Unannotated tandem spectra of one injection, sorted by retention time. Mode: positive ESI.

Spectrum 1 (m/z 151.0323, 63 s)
peak_mz | 45.0330 | 66.0204 | 67.0194 | 67.9345 | 68.9816 | 69.9825 | 82.0134 | 86.9927 | 88.0047 | 96.9874 | 100.0250 | 102.0209 | 105.0025 | 106.0014 | 110.0074 | 118.0360 | 118.0914 | 119.0372 | 123.0133 | 124.0130 | 125.9635 | 128.0189 | 129.0218 | 129.0373 | 130.0195 | 145.0334 | 146.0293 | 147.0304
int | 12 | 14 | 9 | 6 | 41 | 13 | 22 | 40 | 9 | 12 | 57 | 8 | 89 | 17 | 68 | 97 | 5 | 13 | 69 | 19 | 5 | 100 | 21 | 8 | 5 | 8 | 82 | 18

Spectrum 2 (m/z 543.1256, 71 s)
peak_mz | 158.1780 | 190.9074 | 236.9103 | 322.8715 | 543.1328
int | 5 | 9 | 5 | 6 | 100

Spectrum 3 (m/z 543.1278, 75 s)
peak_mz | 155.0145 | 156.9475 | 274.8754 | 279.0368 | 319.0594 | 346.9923 | 363.0722 | 381.0815 | 392.0535 | 392.8317 | 405.0622 | 406.0709 | 432.0018 | 468.0549 | 541.1390 | 543.1346
int | 8 | 3 | 3 | 4 | 4 | 3 | 3 | 10 | 3 | 3 | 4 | 4 | 3 | 3 | 3 | 100

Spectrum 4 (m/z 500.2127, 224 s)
peak_mz | 51.9782 | 137.0590 | 137.0769 | 138.0651 | 149.0622 | 200.0466 | 267.9423 | 285.1123 | 292.9949 | 303.1219 | 310.0117 | 332.7951 | 484.9194
int | 8 | 100 | 13 | 7 | 6 | 8 | 5 | 8 | 5 | 14 | 8 | 4 | 3

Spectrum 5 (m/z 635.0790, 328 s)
peak_mz | 221.9627 | 227.9962 | 234.9628 | 236.9436 | 243.0024 | 271.0099 | 276.0040 | 301.9854 | 308.0089 | 314.9972 | 326.9889 | 342.9908 | 343.9972 | 345.0030 | 346.0073 | 357.0102 | 359.9997 | 363.0162 | 482.0262 | 483.0335 | 484.0408 | 485.0392 | 495.0403 | 496.0735 | 497.1033 | 498.0518 | 501.0505 | 571.0892
int | 13 | 14 | 9 | 8 | 11 | 9 | 10 | 14 | 11 | 17 | 16 | 10 | 100 | 71 | 19 | 10 | 9 | 27 | 18 | 32 | 11 | 10 | 12 | 9 | 11 | 9 | 20 | 9

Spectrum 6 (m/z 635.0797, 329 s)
peak_mz | 93.8966 | 151.0347 | 177.9655 | 194.9773 | 232.2657 | 284.9846 | 299.0030 | 311.0015 | 314.9903 | 317.0140 | 325.9789 | 326.9834 | 328.0021 | 343.9953 | 345.0077 | 346.0042 | 357.0049 | 363.0206 | 375.0229 | 482.0335 | 483.0358 | 485.0524 | 495.0676 | 497.0548 | 498.0559 | 500.0382 | 501.0407 | 617.0757
int | 9 | 8 | 7 | 15 | 9 | 8 | 13 | 10 | 15 | 14 | 14 | 9 | 9 | 100 | 36 | 16 | 13 | 14 | 9 | 34 | 39 | 13 | 7 | 15 | 9 | 31 | 12 | 8

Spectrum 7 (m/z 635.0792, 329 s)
peak_mz | 139.0351 | 178.9732 | 193.9643 | 211.0194 | 234.9741 | 237.9568 | 260.9799 | 279.0924 | 302.9889 | 308.9829 | 314.9965 | 319.0109 | 342.9840 | 343.9972 | 345.0039 | 345.9958 | 346.0320 | 350.0037 | 359.9809 | 362.0090 | 363.0154 | 375.0225 | 421.1154 | 482.0294 | 483.0385 | 484.0412 | 509.0542 | 635.0782
int | 8 | 10 | 8 | 8 | 7 | 7 | 7 | 8 | 9 | 7 | 13 | 12 | 14 | 100 | 53 | 9 | 9 | 7 | 8 | 11 | 12 | 9 | 7 | 14 | 14 | 14 | 10 | 9

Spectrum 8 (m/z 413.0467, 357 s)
peak_mz | 72.9377 | 111.0041 | 123.0439 | 125.0245 | 135.0445 | 137.0208 | 150.0298 | 150.9450 | 153.0187 | 163.0423 | 173.1272 | 176.9607 | 189.0687 | 196.9520 | 209.1380 | 211.9734 | 222.9559 | 240.0015 | 256.9921 | 275.0520 | 276.9778 | 302.0038 | 326.9768 | 331.9897 | 342.9873 | 361.0876 | 382.0008 | 403.0887
int | 10 | 11 | 11 | 16 | 14 | 11 | 17 | 10 | 100 | 11 | 10 | 10 | 14 | 16 | 16 | 11 | 11 | 11 | 15 | 10 | 12 | 12 | 11 | 9 | 14 | 10 | 10 | 13

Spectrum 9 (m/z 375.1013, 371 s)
peak_mz | 95.0070 | 169.0474 | 185.0394 | 187.0488 | 213.8452 | 272.0307 | 318.7975 | 332.1035 | 375.1063
int | 7 | 10 | 9 | 8 | 7 | 10 | 7 | 9 | 100

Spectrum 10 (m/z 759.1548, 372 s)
peak_mz | 170.9728 | 216.9798 | 260.9843 | 263.0031 | 270.9823 | 273.0000 | 276.9728 | 284.9890 | 299.0215 | 302.9932 | 304.0007 | 305.0031 | 329.0138 | 341.0068 | 371.0237 | 374.1388 | 389.0347 | 405.0409 | 407.0411 | 408.0372 | 414.9554 | 417.0423 | 418.0402 | 435.0569 | 503.0678 | 597.1024 | 598.1079 | 660.5411
int | 13 | 9 | 16 | 16 | 9 | 13 | 15 | 13 | 11 | 60 | 13 | 23 | 13 | 22 | 14 | 10 | 14 | 12 | 100 | 30 | 9 | 11 | 14 | 17 | 9 | 40 | 35 | 11

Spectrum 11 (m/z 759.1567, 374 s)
peak_mz | 195.0896 | 216.9848 | 234.9922 | 260.9810 | 263.0003 | 272.9949 | 281.0144 | 286.9973 | 300.9980 | 302.9947 | 304.0001 | 305.0080 | 313.0142 | 314.9903 | 328.0226 | 329.0230 | 341.0090 | 389.0259 | 407.0444 | 408.0451 | 409.0438 | 417.0686 | 433.0386 | 435.0575 | 597.1077 | 598.0995 | 600.0865 | 759.1576
int | 9 | 14 | 11 | 17 | 11 | 10 | 13 | 10 | 22 | 96 | 14 | 23 | 21 | 24 | 11 | 10 | 63 | 13 | 100 | 34 | 18 | 17 | 11 | 36 | 55 | 14 | 11 | 14

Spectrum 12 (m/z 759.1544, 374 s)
peak_mz | 244.9865 | 260.9823 | 263.0013 | 271.9881 | 272.9903 | 273.9991 | 286.9999 | 302.9961 | 303.9981 | 305.0109 | 307.0122 | 317.0097 | 322.9967 | 329.0099 | 331.0241 | 341.0115 | 342.0137 | 407.0417 | 407.0897 | 408.0433 | 409.0488 | 435.0516 | 436.0555 | 569.0925 | 597.1081 | 598.1162 | 599.0980 | 759.1587
int | 7 | 19 | 14 | 6 | 6 | 9 | 10 | 47 | 16 | 15 | 6 | 11 | 7 | 11 | 13 | 38 | 7 | 100 | 6 | 23 | 7 | 32 | 8 | 7 | 25 | 9 | 6 | 11

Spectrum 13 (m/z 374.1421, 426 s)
peak_mz | 85.0317 | 121.0275 | 121.0396 | 149.0231 | 149.0500 | 150.0071 | 163.0688 | 177.0544 | 195.0396 | 195.0639 | 196.0696 | 313.1329
int | 7 | 11 | 9 | 100 | 8 | 10 | 9 | 5 | 6 | 24 | 6 | 7

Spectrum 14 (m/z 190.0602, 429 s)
peak_mz | 60.0246 | 65.0481 | 77.0385 | 79.0532 | 91.0532 | 102.0456 | 103.0542 | 105.0456 | 115.0548 | 116.0629 | 119.0463 | 120.0531 | 121.0651 | 127.0555 | 129.0469 | 144.0585 | 145.0669 | 147.0432 | 149.0587 | 161.0592 | 162.0726 | 163.0741 | 172.0495 | 172.8820 | 173.0532 | 175.0369 | 176.0455 | 190.0633
int | 11 | 15 | 21 | 10 | 36 | 38 | 21 | 29 | 76 | 11 | 9 | 8 | 38 | 12 | 11 | 14 | 26 | 31 | 16 | 62 | 8 | 24 | 14 | 8 | 13 | 13 | 63 | 100

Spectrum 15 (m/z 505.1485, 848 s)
peak_mz | 81.0324 | 269.0930 | 295.1656 | 308.9343 | 309.7704 | 315.0959 | 316.1096 | 329.0694 | 343.0950 | 343.1553 | 344.1024 | 344.1403 | 345.1091 | 345.1319 | 391.6903 | 505.1545
int | 5 | 7 | 8 | 5 | 5 | 5 | 5 | 8 | 100 | 10 | 21 | 7 | 10 | 10 | 6 | 6

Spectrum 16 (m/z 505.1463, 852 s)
peak_mz | 298.0933 | 315.1028 | 327.8858 | 343.0955 | 343.1386 | 343.2042 | 344.1012 | 345.1075 | 505.1456
int | 2 | 3 | 2 | 100 | 3 | 2 | 37 | 11 | 3

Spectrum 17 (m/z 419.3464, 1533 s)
peak_mz | 57.0694 | 69.0825 | 75.0466 | 81.0698 | 91.0535 | 93.0727 | 97.0285 | 107.0646 | 109.0622 | 121.0637 | 121.1057 | 128.1496 | 135.0785 | 137.0592 | 138.0634 | 149.0223 | 149.0947 | 162.0674 | 163.0743 | 163.1118 | 164.0817 | 177.0916 | 178.0946 | 189.9928 | 191.1032 | 192.1127 | 401.3316 | 419.3439
int | 7 | 5 | 5 | 4 | 6 | 6 | 6 | 4 | 13 | 6 | 4 | 5 | 4 | 100 | 14 | 24 | 7 | 11 | 6 | 6 | 6 | 44 | 5 | 4 | 13 | 6 | 7 | 13

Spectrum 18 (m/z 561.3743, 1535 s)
peak_mz | 72.0915 | 73.0915 | 109.0922 | 109.1071 | 110.1015 | 113.1078 | 145.0284 | 161.0601 | 176.7979 | 177.0543 | 298.2102 | 362.8911 | 377.1938 | 504.4630 | 561.3754
int | 6 | 12 | 12 | 9 | 6 | 33 | 16 | 6 | 8 | 100 | 10 | 14 | 5 | 5 | 23

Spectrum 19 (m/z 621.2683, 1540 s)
peak_mz | 71.0756 | 341.3503 | 419.2142 | 445.1715 | 446.2085 | 447.2169 | 460.2132 | 473.1905 | 474.1993 | 475.2136 | 476.2091 | 487.2171 | 488.2258 | 506.2350 | 517.2327 | 519.2081 | 532.2502 | 533.2491 | 534.2210 | 535.2546 | 547.2452 | 561.2520 | 562.2521 | 589.2371 | 593.2728 | 594.2779 | 619.3239 | 621.2711
int | 5 | 6 | 5 | 5 | 6 | 11 | 6 | 8 | 11 | 15 | 7 | 6 | 7 | 5 | 5 | 8 | 5 | 19 | 6 | 5 | 7 | 100 | 29 | 6 | 8 | 6 | 5 | 68

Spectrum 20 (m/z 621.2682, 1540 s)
peak_mz | 67.9664 | 149.0462 | 171.1161 | 175.0989 | 352.8740 | 433.2119 | 447.2497 | 461.1894 | 473.1977 | 474.2038 | 475.2083 | 476.2198 | 487.2080 | 492.2180 | 503.2361 | 518.2557 | 533.1978 | 533.2519 | 534.2557 | 547.2136 | 561.2522 | 561.3607 | 562.2514 | 563.2507 | 565.2802 | 588.2303 | 593.2816 | 621.2693
int | 9 | 5 | 6 | 8 | 7 | 15 | 8 | 10 | 13 | 19 | 16 | 15 | 9 | 9 | 6 | 6 | 8 | 40 | 17 | 5 | 70 | 6 | 54 | 9 | 9 | 6 | 18 | 100

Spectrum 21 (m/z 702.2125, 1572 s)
peak_mz | 73.0470 | 91.0569 | 147.0663 | 149.0440 | 150.0445 | 167.0557 | 207.0307 | 223.0634 | 266.9980 | 281.0506 | 282.0516 | 283.0506 | 285.0112 | 285.1389 | 297.0831 | 299.0607 | 341.0182 | 342.0186 | 355.0695 | 356.0678 | 359.0229 | 371.1010 | 372.1039 | 373.0921 | 429.0967 | 430.0913 | 431.0846 | 445.1234
int | 30 | 21 | 30 | 16 | 15 | 16 | 24 | 100 | 29 | 54 | 21 | 14 | 27 | 11 | 17 | 25 | 27 | 12 | 50 | 28 | 12 | 71 | 18 | 16 | 16 | 14 | 13 | 48

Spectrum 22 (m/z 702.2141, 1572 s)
peak_mz | 73.0461 | 147.0654 | 149.0441 | 223.0637 | 224.0609 | 225.0546 | 266.9998 | 267.9979 | 281.0489 | 282.0505 | 283.0440 | 284.7108 | 285.0103 | 286.0097 | 297.0822 | 299.0635 | 340.8477 | 341.0181 | 355.0698 | 356.0704 | 357.0612 | 371.1025 | 372.1003 | 373.1112 | 389.1183 | 429.0919 | 430.0844 | 445.1173
int | 65 | 25 | 27 | 95 | 27 | 22 | 31 | 18 | 100 | 20 | 26 | 13 | 55 | 16 | 14 | 20 | 15 | 33 | 97 | 55 | 18 | 91 | 31 | 13 | 14 | 26 | 18 | 30

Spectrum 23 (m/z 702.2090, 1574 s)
peak_mz | 73.0468 | 91.0559 | 147.0648 | 149.0459 | 167.0571 | 207.0314 | 223.0627 | 224.0637 | 225.0440 | 266.9989 | 268.0019 | 281.0511 | 282.0526 | 285.0076 | 297.0815 | 299.0625 | 341.0157 | 343.0149 | 355.0695 | 357.0704 | 371.1013 | 372.1035 | 373.1039 | 429.0872 | 430.0854 | 445.1200 | 446.1185 | 447.1159
int | 62 | 15 | 15 | 25 | 20 | 24 | 93 | 14 | 18 | 63 | 9 | 37 | 8 | 18 | 9 | 24 | 36 | 14 | 61 | 9 | 100 | 35 | 17 | 22 | 9 | 48 | 20 | 8

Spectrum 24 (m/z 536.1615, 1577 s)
peak_mz | 73.0451 | 91.0583 | 147.0650 | 149.0452 | 165.0763 | 167.0537 | 207.0292 | 221.0831 | 225.0459 | 267.0172 | 281.0504 | 281.2922 | 282.0526 | 282.2791 | 283.0498 | 283.2832 | 299.0625 | 299.3070 | 300.0619 | 326.9632 | 341.0170 | 344.9782 | 415.0345 | 417.0296 | 503.1081 | 504.1055 | 505.1010 | 536.1579
int | 45 | 10 | 34 | 21 | 10 | 13 | 15 | 21 | 15 | 12 | 100 | 14 | 31 | 60 | 17 | 14 | 40 | 14 | 11 | 31 | 14 | 18 | 20 | 9 | 31 | 24 | 14 | 16

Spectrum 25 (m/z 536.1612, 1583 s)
peak_mz | 73.0464 | 91.0565 | 147.0653 | 149.0442 | 150.0451 | 167.0541 | 207.0300 | 221.0812 | 223.0641 | 225.0452 | 265.0187 | 266.0253 | 281.0509 | 282.0510 | 282.2790 | 283.0484 | 299.0591 | 299.3058 | 300.0666 | 301.0596 | 341.0202 | 415.0387 | 503.1090 | 504.1118 | 505.1095 | 519.1419 | 520.1385 | 536.1592
int | 65 | 13 | 38 | 41 | 10 | 20 | 13 | 11 | 10 | 8 | 27 | 9 | 100 | 20 | 37 | 17 | 64 | 9 | 10 | 12 | 10 | 25 | 24 | 13 | 10 | 9 | 8 | 14

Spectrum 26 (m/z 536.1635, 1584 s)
peak_mz | 73.0468 | 91.0564 | 147.0652 | 148.0642 | 149.0443 | 167.0533 | 207.0312 | 221.0849 | 223.0775 | 239.0945 | 265.0195 | 281.0515 | 282.0507 | 282.2776 | 283.0497 | 283.2836 | 297.0835 | 299.0626 | 300.0606 | 326.9663 | 344.9729 | 359.0277 | 415.0358 | 416.0371 | 503.1071 | 504.1087 | 505.1041 | 519.1384
int | 37 | 27 | 62 | 9 | 56 | 16 | 22 | 14 | 14 | 12 | 14 | 100 | 37 | 36 | 14 | 13 | 14 | 55 | 9 | 27 | 13 | 16 | 27 | 12 | 54 | 10 | 10 | 16

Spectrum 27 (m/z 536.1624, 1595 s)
peak_mz | 73.0467 | 91.0573 | 147.0648 | 149.0441 | 167.0536 | 168.0563 | 207.0339 | 221.0850 | 225.0416 | 239.0914 | 265.0179 | 281.0503 | 281.2967 | 282.0505 | 282.2794 | 299.0620 | 299.3061 | 300.0618 | 326.9654 | 341.0197 | 344.9759 | 359.0278 | 415.0359 | 503.1057 | 504.1066 | 505.1041 | 519.1391 | 520.1289
int | 44 | 13 | 54 | 36 | 28 | 9 | 10 | 14 | 13 | 8 | 23 | 100 | 14 | 18 | 65 | 58 | 16 | 12 | 11 | 8 | 15 | 12 | 27 | 46 | 15 | 16 | 13 | 9

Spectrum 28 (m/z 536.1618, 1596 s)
peak_mz | 73.0472 | 91.0559 | 147.0653 | 148.0636 | 149.0450 | 167.0533 | 207.0354 | 221.0834 | 225.0422 | 281.0506 | 281.2962 | 282.0541 | 282.2797 | 283.0479 | 283.2808 | 297.0820 | 299.0613 | 299.3063 | 300.0631 | 326.9652 | 344.9751 | 415.0389 | 417.0350 | 503.1093 | 504.1094 | 505.1057 | 519.1429 | 536.1583
int | 50 | 43 | 43 | 7 | 27 | 10 | 10 | 15 | 10 | 100 | 12 | 16 | 75 | 14 | 9 | 12 | 64 | 21 | 25 | 20 | 12 | 17 | 7 | 50 | 16 | 8 | 22 | 14

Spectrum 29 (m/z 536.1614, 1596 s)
peak_mz | 73.0468 | 91.0568 | 147.0662 | 148.0626 | 149.0446 | 167.0564 | 207.0286 | 265.0204 | 281.0501 | 281.2956 | 282.0489 | 282.2780 | 282.3072 | 283.0272 | 283.0511 | 283.2821 | 299.0638 | 299.3033 | 300.0646 | 326.9641 | 344.9784 | 415.0359 | 503.1048 | 504.1097 | 519.1414 | 520.1328 | 521.1337 | 536.1628
int | 31 | 15 | 28 | 8 | 34 | 13 | 8 | 7 | 100 | 9 | 20 | 50 | 6 | 6 | 9 | 9 | 30 | 15 | 13 | 17 | 10 | 14 | 23 | 16 | 11 | 11 | 7 | 7

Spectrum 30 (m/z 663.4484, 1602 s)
peak_mz | 83.0477 | 101.0568 | 119.0885 | 149.0944 | 171.0448 | 175.1278 | 188.9991 | 191.0676 | 327.0800 | 363.1685 | 365.1822 | 383.1384 | 384.1514 | 439.2024 | 439.2594 | 440.2095 | 441.2050 | 457.2840 | 493.4067 | 495.2709 | 496.2736 | 497.2656 | 551.3397 | 552.3304 | 607.3897 | 641.2198 | 661.3745 | 663.4556
int | 12 | 10 | 10 | 15 | 8 | 8 | 13 | 11 | 18 | 11 | 8 | 16 | 9 | 64 | 10 | 13 | 9 | 11 | 6 | 100 | 24 | 6 | 27 | 8 | 16 | 9 | 7 | 62

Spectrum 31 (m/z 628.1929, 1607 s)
peak_mz | 73.0458 | 73.0628 | 92.0547 | 149.0446 | 167.0523 | 207.0303 | 223.0622 | 223.0889 | 224.0673 | 225.0372 | 225.0519 | 267.0026 | 267.9927 | 281.0485 | 283.0488 | 285.0119 | 286.0127 | 297.0801 | 299.0685 | 341.0169 | 355.0692 | 356.0705 | 357.0697 | 371.1024 | 372.1025 | 445.1260 | 446.1169 | 447.1162
int | 100 | 14 | 22 | 36 | 21 | 40 | 96 | 14 | 31 | 21 | 17 | 21 | 20 | 23 | 36 | 15 | 15 | 33 | 29 | 25 | 36 | 21 | 19 | 98 | 25 | 32 | 17 | 15

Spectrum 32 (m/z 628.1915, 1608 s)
peak_mz | 73.0472 | 89.0599 | 149.0837 | 167.0526 | 207.0330 | 208.0338 | 223.0635 | 224.0613 | 225.0445 | 227.0423 | 263.1575 | 266.9977 | 267.9978 | 268.9933 | 281.0506 | 282.0541 | 283.0474 | 285.0086 | 297.0813 | 299.0594 | 355.0683 | 356.0675 | 371.1008 | 372.1028 | 373.0996 | 389.1133 | 445.1253 | 447.1143
int | 34 | 6 | 9 | 7 | 20 | 8 | 85 | 6 | 20 | 7 | 6 | 42 | 7 | 10 | 34 | 7 | 10 | 14 | 15 | 12 | 38 | 7 | 100 | 35 | 14 | 6 | 27 | 8

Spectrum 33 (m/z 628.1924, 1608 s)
peak_mz | 73.0463 | 74.0500 | 75.0441 | 91.0570 | 149.0433 | 167.0534 | 207.0320 | 223.0617 | 224.0668 | 225.0419 | 266.9998 | 268.0000 | 281.0494 | 282.0496 | 283.0482 | 285.0121 | 297.0816 | 299.0620 | 341.0178 | 355.0675 | 356.0677 | 357.0702 | 371.1022 | 372.1029 | 373.0999 | 429.0944 | 430.0896 | 445.1211
int | 85 | 12 | 9 | 13 | 15 | 12 | 40 | 72 | 9 | 23 | 29 | 29 | 54 | 23 | 8 | 22 | 19 | 34 | 17 | 66 | 15 | 13 | 100 | 21 | 12 | 10 | 9 | 19

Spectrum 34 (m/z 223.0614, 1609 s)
peak_mz | 45.0261 | 46.0155 | 73.0461 | 75.0263 | 81.0719 | 91.0580 | 92.9644 | 93.0356 | 95.0589 | 96.9358 | 115.0012 | 118.9978 | 121.0152 | 133.0156 | 137.0136 | 151.0242 | 155.0202 | 164.9854 | 165.1622 | 167.9948 | 175.9804 | 176.9811 | 180.9839 | 191.0011 | 192.0014 | 207.0324 | 208.0316 | 209.0097
int | 8 | 17 | 22 | 12 | 12 | 9 | 10 | 11 | 27 | 10 | 9 | 15 | 12 | 16 | 9 | 11 | 9 | 11 | 9 | 11 | 13 | 10 | 9 | 22 | 16 | 100 | 27 | 20

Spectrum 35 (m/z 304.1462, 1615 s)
peak_mz | 69.0702 | 127.0751 | 130.0671 | 167.0731 | 179.0677 | 186.0738 | 188.0796 | 190.0667 | 191.0715 | 193.0771 | 195.0938 | 200.0818 | 201.0907 | 206.0840 | 207.0894 | 208.1020 | 215.0799 | 219.1014 | 221.0739 | 224.1377 | 230.1289 | 231.1322 | 237.1197 | 238.1229 | 244.1273 | 245.1321 | 258.1269 | 274.1324
int | 4 | 5 | 7 | 5 | 5 | 5 | 5 | 5 | 7 | 7 | 7 | 22 | 11 | 7 | 13 | 13 | 6 | 6 | 5 | 5 | 10 | 5 | 100 | 7 | 12 | 8 | 13 | 7

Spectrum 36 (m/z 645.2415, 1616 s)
peak_mz | 74.0689 | 85.1010 | 349.1517 | 478.2394 | 508.2762 | 561.5079 | 612.6686 | 643.5052 | 645.2493
int | 7 | 10 | 5 | 5 | 6 | 6 | 7 | 4 | 100

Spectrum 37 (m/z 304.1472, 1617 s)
peak_mz | 144.0790 | 155.0658 | 159.0543 | 180.0746 | 184.0589 | 186.0728 | 193.0770 | 194.0840 | 199.0753 | 200.0842 | 205.0725 | 207.0893 | 208.0999 | 213.0932 | 214.1011 | 219.0768 | 230.1292 | 237.1205 | 238.1209 | 244.1288 | 245.1317 | 249.1197 | 257.1078 | 258.1271 | 259.1212 | 265.1355 | 274.1400 | 283.1436
int | 5 | 5 | 3 | 9 | 4 | 9 | 5 | 4 | 4 | 13 | 5 | 8 | 14 | 3 | 5 | 3 | 4 | 100 | 13 | 17 | 7 | 5 | 4 | 13 | 4 | 3 | 9 | 3

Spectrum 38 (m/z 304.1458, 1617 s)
peak_mz | 171.0522 | 173.0749 | 183.0942 | 185.0666 | 186.0658 | 188.1006 | 193.0743 | 195.0906 | 200.0853 | 201.0916 | 205.0731 | 206.0813 | 207.0706 | 207.0934 | 208.0984 | 214.0801 | 215.0973 | 223.1023 | 228.0998 | 230.1312 | 235.1253 | 236.1108 | 237.1197 | 239.1410 | 244.1279 | 249.1198 | 258.1262 | 274.1375
int | 3 | 3 | 4 | 4 | 4 | 3 | 8 | 4 | 16 | 17 | 5 | 3 | 4 | 5 | 7 | 8 | 6 | 3 | 3 | 10 | 3 | 6 | 100 | 4 | 16 | 8 | 5 | 4

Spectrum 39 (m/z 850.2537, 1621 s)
peak_mz | 73.0468 | 91.0567 | 149.0471 | 167.0531 | 223.0633 | 225.0416 | 266.9996 | 267.9986 | 281.0489 | 285.0110 | 286.0077 | 297.0812 | 299.0623 | 341.0172 | 343.0138 | 355.0700 | 355.1183 | 356.0699 | 357.0717 | 359.0292 | 360.0298 | 371.1026 | 372.1006 | 373.0971 | 430.0887 | 445.1175 | 446.1260 | 463.1317
int | 17 | 10 | 10 | 8 | 23 | 9 | 26 | 9 | 33 | 10 | 9 | 10 | 21 | 33 | 19 | 100 | 11 | 34 | 11 | 28 | 17 | 56 | 25 | 14 | 8 | 20 | 17 | 8

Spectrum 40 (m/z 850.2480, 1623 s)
peak_mz | 73.0463 | 91.0583 | 147.0639 | 167.0543 | 223.0632 | 224.0631 | 267.0003 | 268.9990 | 281.0512 | 282.0487 | 297.0799 | 299.0596 | 300.0596 | 341.0167 | 342.0117 | 355.0676 | 356.0704 | 357.0641 | 359.0292 | 360.0255 | 371.1005 | 372.1004 | 373.0976 | 390.1071 | 415.0361 | 429.0886 | 430.0939 | 445.1186
int | 23 | 9 | 14 | 8 | 20 | 10 | 28 | 8 | 25 | 11 | 8 | 19 | 8 | 41 | 12 | 100 | 34 | 15 | 14 | 13 | 39 | 26 | 8 | 8 | 10 | 15 | 22 | 25

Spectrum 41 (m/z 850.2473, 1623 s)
peak_mz | 73.0452 | 147.0650 | 149.0449 | 167.0600 | 223.0619 | 224.0641 | 225.0419 | 266.9969 | 267.9963 | 281.0501 | 285.0136 | 297.0816 | 299.0598 | 341.0195 | 342.0129 | 343.0100 | 355.0696 | 356.0703 | 357.0728 | 359.0291 | 371.1013 | 372.1033 | 373.0933 | 429.0978 | 430.0927 | 445.1161 | 446.1197 | 850.2568
int | 12 | 9 | 11 | 8 | 34 | 10 | 8 | 21 | 8 | 29 | 8 | 13 | 20 | 29 | 9 | 11 | 100 | 23 | 15 | 15 | 64 | 28 | 10 | 7 | 11 | 43 | 12 | 9

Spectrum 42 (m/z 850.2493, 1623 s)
peak_mz | 73.0454 | 147.0647 | 167.0556 | 207.0315 | 209.0305 | 223.0646 | 224.0635 | 225.0549 | 267.0006 | 267.9940 | 281.0507 | 283.0496 | 285.0089 | 299.0631 | 300.0646 | 341.0165 | 342.0165 | 355.0689 | 356.0726 | 357.0653 | 359.0305 | 371.1008 | 372.0995 | 373.0987 | 429.0886 | 430.0903 | 445.1194 | 446.1223
int | 9 | 13 | 8 | 13 | 7 | 29 | 8 | 7 | 14 | 14 | 38 | 14 | 8 | 12 | 10 | 22 | 11 | 100 | 45 | 21 | 19 | 45 | 11 | 17 | 11 | 9 | 27 | 9

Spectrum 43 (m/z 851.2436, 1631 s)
peak_mz | 73.0469 | 91.0582 | 147.0656 | 154.9632 | 221.0841 | 223.0603 | 249.1427 | 267.0062 | 268.0018 | 281.0508 | 297.0818 | 299.0597 | 341.0139 | 342.0240 | 343.0183 | 344.0197 | 355.0683 | 356.0715 | 357.0691 | 359.0252 | 359.0680 | 371.1037 | 372.1020 | 373.1056 | 429.0891 | 445.1276 | 447.1142 | 503.1100
int | 18 | 10 | 21 | 10 | 11 | 23 | 10 | 12 | 12 | 39 | 16 | 22 | 20 | 10 | 11 | 11 | 100 | 24 | 33 | 14 | 10 | 38 | 30 | 17 | 24 | 25 | 11 | 10

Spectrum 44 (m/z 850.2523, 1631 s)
peak_mz | 73.0472 | 147.0630 | 149.0398 | 149.0615 | 207.0348 | 223.0357 | 223.0630 | 241.0395 | 266.9994 | 281.0490 | 282.0527 | 299.0691 | 330.9645 | 341.0152 | 343.0174 | 355.0688 | 356.0692 | 357.0702 | 359.0290 | 371.0983 | 372.1000 | 429.0872 | 445.1219 | 445.2662 | 463.1323 | 583.5115 | 607.9479 | 817.2169
int | 37 | 16 | 14 | 11 | 11 | 12 | 19 | 12 | 16 | 46 | 13 | 10 | 12 | 24 | 14 | 100 | 41 | 24 | 21 | 28 | 21 | 12 | 23 | 14 | 12 | 10 | 11 | 10

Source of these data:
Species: Nepenthes x ventrata
Acquired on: Bruker Daltonics maXis series
Study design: Leaf blades and pitcher tissue of the carnivorous hybrid Nepenthes x ventrata were compared by untargeted LC-MS metabolomics. Pitchers were either fed Drosophila melanogaster for 72 h or left unfed, and polar and non-polar extracts were analysed.
Material: leaf blade
Extract: polar (methanol buffer)
Treatment: fed Drosophila melanogaster
Time: 72 h
Method: diluted 1:10 injection, positive mode
Title: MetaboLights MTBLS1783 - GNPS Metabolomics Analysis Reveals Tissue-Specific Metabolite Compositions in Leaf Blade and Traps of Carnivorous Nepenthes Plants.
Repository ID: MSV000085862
